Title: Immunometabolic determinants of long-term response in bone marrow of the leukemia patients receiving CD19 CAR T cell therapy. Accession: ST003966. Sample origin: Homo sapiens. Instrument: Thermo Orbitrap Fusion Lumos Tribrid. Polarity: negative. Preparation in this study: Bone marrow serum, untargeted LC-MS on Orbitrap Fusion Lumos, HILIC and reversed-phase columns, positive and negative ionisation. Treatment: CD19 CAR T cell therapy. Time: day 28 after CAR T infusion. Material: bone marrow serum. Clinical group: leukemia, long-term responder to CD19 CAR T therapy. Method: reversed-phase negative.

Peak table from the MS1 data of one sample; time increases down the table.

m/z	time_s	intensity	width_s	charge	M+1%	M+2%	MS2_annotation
495.9721	346	1.5e6	5	1	22	20
513.9824	347	5.8e6	5	1	25	21
509.0765	347	1.9e7	3	1	19	9
504.9669	347	4.1e6	5	1	17	-
688.0848	352	1.5e6	3	1	27	21
181.0507	353	3.1e6	3	1	11	-	C9H9O4-
526.0920	353	1.7e6	3	1	21	8
186.0772	354	1.7e6	3	1	8	-
355.0719	355	1.9e6	2	1	15	5	C13H15N4O6S-
753.3944	360	2.8e6	5	1	43	11	C40H52F3N6O5-
523.0925	363	1.1e7	3	1	20	9
903.4698	363	2.0e6	2	1	46	14
470.0876	367	4.9e6	2	1	20	3	C18H20N3O10S-
452.0555	367	3.9e6	3	1	16	8	C13H18N5O9S2-
254.0605	370	2.4e6	2	1	10	4	C10H12N3O3S-
298.0868	370	2.3e6	2	1	13	4	C12H16N3O4S-
268.0397	370	1.8e6	3	1	11	-	C10H10N3O4S-
434.0447	373	1.3e8	2	1	17	8
456.0267	373	1.1e7	3	1	15	8
541.9775	373	2.3e6	2	1	23	14
869.0965	373	2.1e6	2	1	33	25
891.0781	373	1.6e6	2	1	30	21
612.3002	373	1.1e7	3	1	29	6
549.1081	376	2.1e6	5	1	23	10
466.0709	377	1.7e8	2	1	19	10	C14H20N5O9S2-
488.0527	377	1.0e7	3	1	17	7	C14H19N5NaO9S2-
933.1490	377	4.9e6	2	1	36	25
574.0038	377	2.1e6	3	1	25	14
955.1304	377	1.5e6	2	1	43	26
601.7773	379	8.4e6	2	2	63	-
498.2571	380	1.0e7	2	1	25	4
673.8039	380	2.2e6	2	2	68	-
172.9914	380	2.1e6	3	1	6	5
1018.4962	380	2.4e6	2	1	57	19
766.8356	380	1.5e6	2	2	73	-
129.0557	383	4.4e6	4	1	7	-	C6H9O3-
731.3176	384	1.8e7	2	2	74	-
742.3080	384	2.2e6	2	2	73	-
263.1037	386	6.4e6	3	1	15	-	Phenylacetylglutamine, C13H16N2O4 [M-H]-
170.0823	387	2.4e6	2	1	9	-
678.2930	389	1.4e6	2	2	70	-
806.8190	390	7.6e6	3	2	75	-
414.0980	390	3.4e6	3	1	16	3
1258.6223	391	1.7e6	2	2	139	-
771.3004	392	2.6e6	2	2	77	-
428.0771	393	5.6e7	2	1	19	3
496.0645	393	4.7e6	2	1	19	4
857.1611	393	1.7e6	2	1	40	-	C32H37N6O18S2-
536.0099	393	1.7e6	2	1	24	13
757.8304	394	1.8e6	2	2	72	-
559.1738	395	1.4e7	3	1	23	9
581.1561	395	1.4e6	3	1	21	12
544.2034	396	2.8e6	2	2	50	-
551.1240	397	2.8e6	2	1	22	9
197.0432	397	1.8e6	5	1	8	-
129.0557	397	3.1e7	3	1	7	1	C6H9O3-
310.0505	398	3.8e7	3	1	13	4	C12H12N3O5S-
198.0231	398	1.8e6	3	-	-	-
212.0022	399	1.1e7	3	1	8	5	C8H6NO4S-
311.1403	400	2.3e6	2	1	19	-	C18H19N2O3-
653.2673	405	2.9e6	3	2	64	-
470.0878	408	8.2e6	3	1	21	3	C18H20N3O10S-
173.0819	411	1.7e6	3	1	10	-
759.3687	413	2.4e7	3	1	42	11	C35H51N8O11-
781.3506	413	2.4e6	3	1	43	9
565.1392	420	2.5e6	3	1	23	9
317.1144	421	3.2e6	2	1	17	-
661.2542	422	3.0e7	2	2	67	-
255.0874	422	6.2e6	3	1	14	-	C12H15O6-
672.2447	422	3.3e6	2	2	66	-
1323.5136	422	1.6e6	2	1	63	30
204.0665	425	4.2e6	3	1	12	-	Indolelactic acid, C11H11NO3 [M-H]-
310.0505	425	2.4e6	3	1	15	-	C12H12N3O5S-
171.0663	426	1.7e6	5	1	8	-
696.7726	426	6.3e7	2	2	74	-
707.7625	426	7.0e6	2	2	73	-
1394.5498	426	2.1e6	2	1	73	29
723.2281	426	1.8e6	2	2	96	-
317.1145	428	2.9e6	3	1	17	-
1287.6053	428	2.4e6	3	2	143	-
273.1244	431	1.5e6	3	1	17	-
617.7379	433	8.3e7	2	2	65	-
628.7283	433	1.1e7	2	2	56	-
1236.4808	433	1.0e7	2	1	70	25
235.9261	433	3.9e6	168	-	-	-
648.7017	433	2.9e6	2	2	73	-
644.1937	433	2.0e6	2	2	104	-
639.7196	433	2.0e6	3	2	71	-
252.0448	435	7.6e7	2	1	11	4	C10H10N3O3S-
156.0125	435	7.4e6	2	1	7	4	C6H6NO2S-
527.0791	435	2.9e6	2	1	24	-
174.9561	435	2.3e6	46	-	-	-
187.0976	438	4.4e6	2	1	10	-	C9H15O4-
1209.5545	439	5.5e6	3	2	120	-
273.1244	439	1.7e6	2	1	16	-	C15H17N2O3-
631.1887	439	1.2e7	3	1	29	-	C27H35O17-
107.0502	441	1.9e6	2	1	8	-
187.0070	442	8.1e7	4	1	8	5	C7H7O4S-
382.0679	442	2.6e6	2	1	17	-
229.9967	442	1.5e6	2	-	-	-
